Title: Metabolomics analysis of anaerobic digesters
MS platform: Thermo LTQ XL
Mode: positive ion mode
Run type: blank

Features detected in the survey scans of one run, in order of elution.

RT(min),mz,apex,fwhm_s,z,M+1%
13.06,198.950,7.8e3,29,-,-
13.06,240.999,6.8e3,8,-,-
13.07,178.125,4.4e4,29,-,-
13.07,611.355,1.5e4,17,-,-
13.07,466.622,1.2e4,13,-,-
13.07,286.183,7.5e3,12,-,-
13.09,234.917,1.3e4,6,-,-
13.09,321.131,1.1e4,29,-,-
13.09,172.152,7.7e3,7,-,-
13.10,326.067,6.9e4,12,-,-
13.10,114.091,1.8e4,9,-,-
13.10,164.079,1.3e4,30,-,-
13.10,286.130,1.3e4,9,-,-
13.10,144.982,9.9e3,6,-,-
13.12,286.099,1.4e4,23,-,-
13.12,139.991,5.9e3,7,-,-
13.13,183.047,1.9e4,4,-,-
13.13,324.077,1.5e4,29,-,-
13.13,270.093,1.2e4,29,-,-
13.13,214.083,9.9e3,10,-,-
13.13,284.084,9.2e3,9,-,-
13.13,193.144,8.5e3,6,-,-
13.13,130.058,7.9e3,8,-,-
13.15,286.122,3.4e4,21,-,-
13.15,324.060,1.3e4,18,-,-
13.15,237.979,1.2e4,16,-,-
13.15,365.157,1.0e4,14,-,-
13.15,69.044,7.1e3,7,-,-
13.15,104.992,5.9e3,12,-,-
13.18,222.152,1.4e4,37,-,-
13.19,241.528,7.6e3,11,-,-
13.19,109.076,7.1e3,8,-,-
13.21,268.103,3.0e4,19,-,-
13.21,212.086,1.9e4,30,-,-
13.21,104.107,1.8e4,26,-,-
13.21,345.170,1.5e4,6,-,-
13.21,158.985,1.1e4,26,-,-
13.22,507.328,1.1e4,36,-,-
13.24,286.108,4.5e4,4,-,-
13.24,455.347,1.6e4,22,-,-
13.24,164.121,1.3e4,11,-,-
13.24,278.955,1.1e4,14,-,-
13.24,406.202,8.6e3,13,-,-
13.25,213.934,1.0e4,6,-,-
13.25,182.031,8.3e3,12,-,-
13.25,77.004,7.0e3,5,-,-
13.27,287.116,2.5e5,29,1,12
13.27,172.152,8.0e3,7,-,-
13.28,64.015,1.9e5,12,-,-
13.28,338.968,9.4e3,10,-,-
13.28,131.162,9.3e3,21,-,-
13.28,255.989,8.7e3,9,-,-
13.28,158.983,8.7e3,4,-,-
13.29,59.061,2.6e4,4,-,-
13.29,151.096,1.7e4,7,-,-
13.29,305.087,1.5e4,4,-,-
13.29,59.062,1.2e4,9,-,-
13.32,193.142,1.1e4,19,-,-
13.32,378.321,9.4e3,12,-,-
13.34,286.120,5.1e4,16,-,-
13.34,286.108,3.5e4,21,-,-
13.34,124.086,7.9e3,20,-,-
13.35,158.996,9.6e4,22,-,-
13.35,104.107,1.6e4,15,-,-
13.37,74.096,1.7e5,57,-,-
13.37,164.124,9.3e3,12,-,-
13.38,288.117,2.3e4,13,-,-
13.38,286.102,1.5e4,9,-,-
13.38,345.170,1.2e4,15,-,-
13.38,269.097,7.4e3,9,-,-
13.38,214.083,7.0e3,8,-,-
13.38,109.076,6.9e3,10,-,-
13.38,219.036,6.2e3,10,-,-
13.40,158.996,9.1e4,6,-,-
13.40,321.130,1.1e4,21,-,-
13.41,200.026,1.7e4,4,-,-
13.41,224.128,1.3e4,25,-,-
13.41,174.886,8.7e3,13,-,-
13.43,112.895,3.9e4,42,-,-
13.43,286.127,1.4e4,36,-,-
13.43,168.122,7.0e3,18,-,-
13.44,88.075,1.2e5,111,-,-
13.44,524.305,1.7e4,15,-,-
13.44,324.061,1.3e4,7,-,-
13.44,391.284,1.2e4,56,-,-
13.44,289.113,1.2e4,13,-,-
13.44,324.077,1.0e4,15,-,-
13.44,243.287,1.0e4,18,-,-
13.44,263.178,9.8e3,5,-,-
13.44,153.089,9.0e3,6,-,-
13.46,166.114,2.2e4,14,-,-
13.46,98.975,1.4e4,7,-,-
13.46,306.263,9.3e3,21,-,-
13.46,139.990,8.9e3,21,-,-
13.46,309.098,7.3e3,11,-,-
13.47,192.141,1.1e5,181,1,8
13.47,268.097,3.2e4,6,1,27
13.47,458.346,2.5e4,29,-,-
13.47,546.399,1.3e4,50,-,-
13.47,220.020,1.1e4,19,-,-
13.47,167.110,9.9e3,50,-,-
13.47,163.132,8.7e3,27,-,-
13.49,288.119,1.5e4,12,-,-
13.49,234.917,8.1e3,11,-,-
13.50,181.028,1.6e5,36,-,-
13.52,146.093,2.7e4,13,-,-
13.52,274.274,9.4e3,53,-,-
13.53,165.109,3.3e5,17,-,-
13.53,166.106,1.9e5,100,-,-
13.53,164.102,3.3e4,7,-,-
13.53,114.893,1.4e4,16,-,-
13.55,178.125,4.3e4,20,-,-
13.55,138.938,3.5e4,46,-,-
13.55,277.104,1.1e4,27,-,-
13.55,568.331,9.6e3,41,-,-
13.56,81.987,6.6e4,57,-,-
13.56,325.073,6.2e4,12,-,-
13.56,414.321,1.7e4,15,-,-
13.56,284.084,1.3e4,5,-,-
13.56,158.985,1.1e4,20,-,-
13.58,140.001,3.7e5,21,-,-
13.58,181.028,2.7e5,4,-,-
13.58,200.019,1.4e4,7,-,-
13.59,158.996,3.4e5,3,-,-
13.59,391.224,8.1e3,7,-,-
13.61,384.082,5.5e4,27,-,-
13.61,98.975,4.0e4,5,-,-
13.61,200.018,2.8e4,7,-,-
13.61,274.237,7.4e3,8,-,-
13.62,338.967,2.2e4,51,-,-
13.62,196.954,1.7e4,6,-,-
13.62,269.099,1.0e4,10,-,-
13.62,100.112,8.1e3,13,-,-
13.62,200.008,7.3e3,10,-,-
13.62,222.152,6.0e3,6,-,-
13.64,356.472,2.6e4,4,-,-
13.64,262.042,1.6e4,9,-,-
13.64,305.087,1.5e4,33,-,-
13.64,324.061,1.3e4,10,-,-
13.64,260.957,1.2e4,13,-,-
13.64,256.946,7.5e3,8,-,-
13.64,117.113,6.2e3,11,-,-
13.65,512.930,1.3e4,16,-,-
13.65,105.042,1.1e4,6,-,-
13.65,290.512,9.9e3,12,-,-
13.65,158.982,9.2e3,7,-,-
13.67,124.087,1.0e4,11,-,-
13.67,177.007,9.4e3,30,-,-
13.67,202.055,7.1e3,5,-,-
13.68,164.106,5.4e4,4,-,-
13.68,98.975,4.4e4,9,-,-
13.68,198.950,2.2e4,11,-,-
13.68,90.525,1.2e4,11,-,-
13.70,59.067,6.7e3,12,-,-
13.71,165.109,3.0e5,8,-,-
13.71,200.032,1.3e4,29,-,-
13.73,200.027,4.6e4,18,-,-
13.73,79.990,1.7e4,8,-,-
13.73,60.045,1.2e4,4,-,-
13.73,243.287,8.7e3,11,-,-
13.76,257.968,1.1e4,13,-,-
13.76,590.424,8.3e3,6,-,-
13.76,69.044,8.3e3,9,-,-
13.76,507.328,7.6e3,5,-,-
13.77,256.945,1.2e4,6,-,-
13.79,98.000,9.4e3,12,-,-
13.79,166.116,8.7e3,11,-,-
13.79,172.908,6.8e3,10,-,-
13.80,242.087,2.7e4,4,-,-
13.80,164.079,2.1e4,17,-,-
13.80,114.091,1.3e4,21,-,-
13.80,199.982,1.1e4,21,-,-
13.82,192.052,1.2e4,13,-,-
13.82,286.100,1.1e4,10,-,-
13.82,391.284,9.8e3,14,-,-
13.83,98.975,3.9e4,12,-,-
13.83,164.140,2.0e4,24,-,-
13.83,282.013,9.2e3,34,-,-
13.83,131.162,6.6e3,4,-,-
13.85,158.012,2.5e5,23,-,-
13.85,178.125,3.6e4,20,-,-
13.85,158.985,1.9e4,11,-,-
13.85,166.112,1.7e4,59,-,-
13.85,144.982,1.5e4,34,-,-
13.85,200.105,9.2e3,20,-,-
13.85,139.987,8.0e3,27,-,-
13.86,289.113,1.2e4,18,-,-
13.86,274.274,1.2e4,27,-,-
13.86,261.047,1.0e4,27,-,-
13.86,546.399,9.9e3,12,-,-
13.86,414.935,7.2e3,9,-,-
13.87,325.069,2.0e4,7,-,-
13.87,117.113,1.3e4,6,-,-
13.89,165.109,3.3e5,13,-,-
13.89,64.015,1.9e5,133,-,-
13.89,104.107,1.9e4,7,-,-
13.89,277.477,1.8e4,20,-,-
13.89,157.997,9.5e3,21,-,-
13.89,324.061,9.3e3,12,-,-
13.89,277.104,8.9e3,8,-,-
13.90,268.102,1.7e4,18,-,-
13.90,256.956,9.7e3,10,-,-
13.90,222.026,9.6e3,12,-,-
13.90,365.970,7.7e3,9,-,-
13.90,168.122,7.5e3,8,-,-
13.90,199.180,7.3e3,5,-,-
13.90,98.000,6.6e3,5,-,-
13.93,120.966,2.2e4,7,-,-
13.93,164.124,9.2e3,8,-,-
13.93,306.264,8.8e3,9,-,-
13.93,208.557,8.7e3,26,-,-
13.95,288.117,1.4e4,30,-,-
13.96,136.940,1.7e5,20,-,-
13.96,120.966,2.3e4,13,-,-
13.96,143.994,1.0e4,18,-,-
13.96,321.131,9.3e3,6,-,-
13.99,118.086,2.2e4,5,-,-
13.99,243.287,7.8e3,11,-,-
14.01,268.098,2.2e4,12,-,-
14.01,301.984,9.5e3,35,-,-
14.01,503.375,7.2e3,5,-,-
14.02,112.896,1.8e4,11,-,-
14.02,192.544,9.7e3,10,-,-
14.02,124.087,7.0e3,8,-,-
14.02,117.113,6.6e3,7,-,-
14.04,146.094,2.0e4,14,-,-
14.04,286.107,1.6e4,30,-,-
14.04,320.523,1.3e4,16,-,-
14.04,228.493,1.3e4,31,-,-
14.04,162.989,1.0e4,6,-,-
14.04,330.336,7.4e3,10,-,-
14.05,164.106,8.1e4,12,-,-
14.05,200.027,4.0e4,33,-,-
14.05,199.180,9.4e3,4,-,-
14.05,81.044,9.0e3,9,-,-
14.05,158.002,8.2e3,16,-,-
14.05,358.367,8.1e3,11,-,-
14.07,326.064,1.8e4,5,-,-
14.07,90.525,1.4e4,20,-,-
14.07,83.060,8.3e3,16,-,-
14.07,207.488,6.3e3,6,-,-
14.08,158.000,1.0e4,28,-,-
14.08,193.142,9.3e3,22,-,-
14.08,192.052,8.7e3,4,-,-
14.08,98.965,8.6e3,7,-,-
14.08,163.132,7.1e3,8,-,-
14.10,81.988,6.9e4,25,-,-
14.10,183.047,4.6e4,6,-,-
14.10,200.019,4.1e4,30,-,-
14.10,325.072,3.0e4,7,-,-
14.10,568.332,1.3e4,9,-,-
14.11,268.096,3.5e4,12,-,-
14.11,458.349,1.3e4,7,-,-
14.11,194.698,8.2e3,52,-,-
14.11,59.047,7.2e3,28,-,-
14.14,164.116,3.3e4,11,-,-
14.16,98.975,4.4e4,12,-,-
14.17,120.966,1.9e4,10,-,-
14.17,164.120,1.6e4,12,-,-
14.17,164.095,1.0e4,5,-,-
14.17,289.113,9.3e3,9,-,-
14.19,325.073,2.7e4,15,-,-
14.19,258.972,8.7e3,8,-,-
14.20,114.091,1.3e4,7,-,-
14.20,306.264,8.2e3,7,-,-
14.20,157.976,4.9e3,6,-,-
14.22,232.929,1.2e4,18,-,-
14.22,196.955,1.1e4,7,-,-
14.23,143.994,9.0e3,12,-,-
14.23,365.970,7.2e3,17,-,-
14.25,118.086,3.0e4,34,-,-
14.26,163.132,1.0e4,21,-,-
14.28,158.983,2.0e4,5,-,-
14.29,164.107,7.4e4,8,-,-
14.29,158.985,2.7e4,6,-,-
14.29,256.939,1.2e4,32,-,-
14.29,321.130,8.3e3,14,-,-
14.29,286.122,7.6e3,8,-,-
14.31,165.109,3.1e5,8,1,8
14.31,158.012,2.5e5,23,-,-
14.31,223.010,1.3e4,9,-,-
14.32,286.119,4.1e4,4,-,-
14.32,114.091,1.8e4,19,-,-
14.32,200.008,9.6e3,10,-,-
14.32,114.893,8.2e3,22,-,-
14.32,162.989,7.7e3,9,-,-
14.32,196.941,6.2e3,8,-,-
14.33,287.116,1.0e5,4,-,-
14.33,286.108,1.3e4,5,-,-
14.33,98.000,9.5e3,19,-,-
14.35,165.109,2.9e5,5,1,8
14.35,256.950,2.1e4,12,-,-
14.35,61.047,1.4e4,10,-,-
14.35,139.990,1.1e4,11,-,-
14.36,158.012,2.8e5,4,-,-
14.36,98.975,4.9e4,14,-,-
14.36,258.971,8.9e3,8,-,-
14.36,324.061,8.3e3,11,-,-
14.38,124.094,2.6e4,26,-,-
14.38,139.998,7.7e3,5,-,-
14.39,208.557,9.9e3,27,-,-
14.39,155.154,8.7e3,13,-,-
14.41,200.009,1.1e4,8,-,-
14.41,320.523,1.0e4,8,-,-
14.41,306.264,8.4e3,7,-,-
14.42,213.934,1.8e4,36,-,-
14.42,165.115,1.3e4,93,-,-
14.42,146.095,9.6e3,6,-,-
14.42,358.368,9.1e3,12,-,-
14.44,59.062,8.1e3,6,-,-
14.44,452.917,6.8e3,9,-,-
14.45,165.109,3.2e5,15,-,-
14.45,158.012,3.1e5,5,-,-
14.45,287.116,1.0e5,9,-,-
14.45,164.106,7.5e4,12,-,-
14.45,98.975,5.8e4,4,-,-
14.45,164.079,1.7e4,16,-,-
14.47,200.017,3.5e4,5,-,-
14.47,151.096,1.2e4,51,-,-
14.47,130.058,8.6e3,11,-,-
14.48,146.093,2.2e4,12,-,-
14.48,172.907,1.1e4,22,-,-
14.48,507.328,9.6e3,9,-,-
14.48,193.144,8.6e3,4,-,-
14.50,164.140,1.7e4,28,-,-
14.50,286.121,1.4e4,27,-,-
14.50,59.073,7.9e3,47,-,-
14.50,109.076,7.5e3,11,-,-
14.50,59.054,6.1e3,12,-,-
14.51,503.376,1.1e4,12,-,-
14.51,305.087,1.1e4,18,-,-
14.51,218.029,1.0e4,8,-,-
14.51,200.996,6.3e3,7,-,-
14.53,325.072,2.7e4,11,-,-
14.53,202.056,1.5e4,12,-,-
14.53,201.020,1.4e4,28,-,-
14.53,256.939,1.1e4,8,-,-
14.53,139.991,1.1e4,11,-,-
14.53,452.916,6.6e3,5,-,-
14.54,200.018,3.2e4,5,-,-
14.54,164.120,1.3e4,31,-,-
14.54,98.000,8.9e3,8,-,-
14.56,185.021,1.3e4,22,-,-
14.56,218.974,9.6e3,13,-,-
14.56,260.957,8.4e3,7,-,-
14.56,199.180,7.6e3,9,-,-
14.56,59.067,7.1e3,4,-,-
14.57,193.142,1.1e4,23,-,-
14.59,479.276,5.6e4,23,-,-
14.59,159.999,2.1e4,60,-,-
14.59,242.087,2.1e4,8,-,-
14.59,301.008,1.7e4,32,-,-
14.59,124.095,1.2e4,11,-,-
14.59,228.001,1.2e4,16,-,-
14.60,164.107,8.1e4,5,-,-
14.60,146.980,1.4e4,36,-,-
14.62,282.013,2.4e4,17,-,-
14.62,199.001,1.3e4,78,-,-
14.63,98.975,5.5e4,12,-,-
14.63,117.113,1.9e4,16,-,-
14.63,415.957,1.1e4,5,-,-
14.63,286.123,9.4e3,7,-,-
14.63,200.007,8.1e3,9,-,-
14.65,66.149,1.3e4,100,-,-
14.65,306.996,1.2e4,7,-,-
14.65,164.125,1.2e4,10,-,-
14.65,278.054,9.3e3,8,-,-
14.66,104.107,1.5e4,74,-,-
14.66,386.483,1.3e4,19,-,-
14.66,139.990,1.1e4,33,-,-
14.66,306.263,8.8e3,12,-,-
14.68,184.045,4.9e4,26,-,-
14.68,237.979,3.8e4,22,-,-
14.68,325.073,2.0e4,21,-,-
14.68,77.071,2.0e4,32,-,-
14.68,257.967,1.7e4,18,-,-
14.68,320.523,1.5e4,35,-,-
14.68,177.007,1.5e4,22,-,-
14.68,144.982,1.4e4,6,-,-
14.68,211.509,1.0e4,10,-,-
14.68,130.058,9.3e3,5,-,-
14.68,166.116,8.1e3,17,-,-
14.69,287.117,7.8e4,37,-,-
14.69,114.091,1.5e4,25,-,-
14.71,183.061,3.5e4,19,-,-
14.71,202.027,3.3e4,38,-,-
14.71,198.950,2.6e4,61,-,-
14.71,260.957,1.3e4,14,-,-
14.71,162.989,1.1e4,13,-,-
14.71,221.022,1.1e4,24,-,-
14.71,286.483,1.0e4,19,-,-
14.72,165.109,3.3e5,20,-,-
14.72,256.964,3.0e5,61,1,6
14.72,166.106,1.9e5,55,-,-
14.72,241.528,3.1e4,40,-,-
14.72,274.274,1.6e4,16,-,-
14.72,98.974,1.2e4,19,-,-
14.72,200.010,9.6e3,7,-,-
14.72,325.069,9.5e3,7,-,-
14.72,194.703,7.9e3,30,-,-
